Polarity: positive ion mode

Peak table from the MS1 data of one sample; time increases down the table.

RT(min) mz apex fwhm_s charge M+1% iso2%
16.41 548.509 2.8e1 8 - - -
16.41 595.585 2.5e1 6 - - -
16.41 686.633 2.4e1 3 - - -
16.41 563.521 2.2e1 8 - - -
16.41 685.434 2.1e1 5 - - -
16.41 273.171 2.0e1 4 - - -
16.41 105.953 1.1e1 5 - - -
16.41 605.583 1.7e1 4 - - -
16.42 620.607 5.2e1 23 - - -
16.42 554.555 4.3e1 8 - - -
16.42 526.529 2.8e1 4 - - -
16.42 496.481 2.4e1 3 - - -
16.42 223.992 2.2e1 5 - - -
16.42 542.558 2.1e1 6 - - -
16.42 661.631 1.8e1 5 - - -
16.43 552.539 5.0e1 10 - - -
16.43 636.626 3.7e1 4 1 52 -
16.43 553.549 2.6e1 12 - - -
16.43 570.593 2.1e1 4 - - -
16.43 715.180 1.3e1 4 - - -
16.43 331.210 1.1e1 8 - - -
16.44 146.981 4.1e1 7 - - -
16.44 609.604 3.0e1 4 - - -
16.44 510.500 2.5e1 4 - - -
16.44 341.268 1.8e1 7 - - -
16.45 646.617 3.9e1 17 - - -
16.45 103.959 2.9e1 3 - - -
16.46 186.977 2.4e1 4 - - -
16.46 273.164 2.1e1 5 - - -
16.46 689.535 1.6e1 5 - - -
16.46 359.234 1.4e1 3 - - -
16.46 538.538 4.2e1 5 - - -
16.46 574.530 3.7e1 6 - - -
16.46 487.359 2.9e1 7 - - -
16.46 399.306 2.9e1 6 - - -
16.46 313.228 2.4e1 3 - - -
16.46 110.020 2.0e1 7 - - -
16.46 927.251 1.8e1 7 - - -
16.46 545.446 1.5e1 3 - - -
16.46 335.286 1.4e1 6 - - -
16.46 563.372 9.1e0 4 - - -
16.47 524.505 4.3e1 8 - - -
16.47 568.560 3.9e1 4 - - -
16.47 385.291 2.7e1 6 - - -
16.47 522.488 2.5e1 7 - - -
16.47 793.564 2.4e1 5 - - -
16.47 549.501 2.2e1 6 - - -
16.47 327.256 1.6e1 4 - - -
16.48 624.629 3.8e1 4 - - -
16.48 182.194 3.7e1 7 - - -
16.48 596.610 3.6e1 3 - - -
16.48 357.254 3.6e1 4 - - -
16.48 628.576 2.3e1 4 - - -
16.48 407.317 1.9e1 5 - - -
16.49 626.560 1.6e1 3 - - -
16.50 540.537 3.6e1 3 - - -
16.50 581.561 3.4e1 3 - - -
16.50 644.601 3.1e1 8 - - -
16.50 595.594 3.0e1 3 - - -
16.50 579.560 2.6e1 6 - - -
16.50 548.513 2.3e1 3 - - -
16.50 489.333 1.9e1 8 - - -
16.50 336.315 1.8e1 5 - - -
16.50 570.472 1.7e1 4 - - -
16.50 702.688 1.5e1 9 - - -
16.50 750.515 1.1e1 6 - - -
16.51 564.549 4.8e1 4 - - -
16.51 550.525 4.0e1 22 - - -
16.51 562.531 3.6e1 9 - - -
16.51 593.581 3.4e1 5 - - -
16.51 662.660 2.9e1 9 - - -
16.51 600.536 2.6e1 5 - - -
16.51 672.615 2.3e1 4 - - -
16.51 751.527 1.8e1 6 - - -
16.51 665.654 1.8e1 6 - - -
16.52 606.577 5.1e1 4 - - -
16.52 582.585 5.1e1 6 - - -
16.52 632.614 4.0e1 4 - - -
16.52 650.647 3.3e1 13 - - -
16.52 623.622 2.3e1 4 - - -
16.52 111.519 1.2e1 12 - - -
16.52 124.086 1.2e1 10 - - -
16.52 102.129 2.6e1 13 - - -
16.52 547.473 2.2e1 4 - - -
16.52 355.285 1.6e1 3 - - -
16.53 566.563 5.3e1 23 - - -
16.53 357.262 4.8e1 9 - - -
16.53 590.557 4.3e1 4 - - -
16.53 576.549 3.6e1 5 - - -
16.53 602.559 3.3e1 4 - - -
16.53 607.591 2.8e1 7 - - -
16.53 508.468 2.0e1 3 - - -
16.53 517.457 1.1e1 4 - - -
16.54 182.188 3.9e1 7 - - -
16.54 642.592 2.7e1 5 - - -
16.54 327.247 1.6e1 6 - - -
16.54 651.646 1.5e1 4 - - -
16.54 927.231 1.2e1 5 - - -
16.55 554.563 3.7e1 9 1 52 -
16.55 638.642 3.0e1 5 - - -
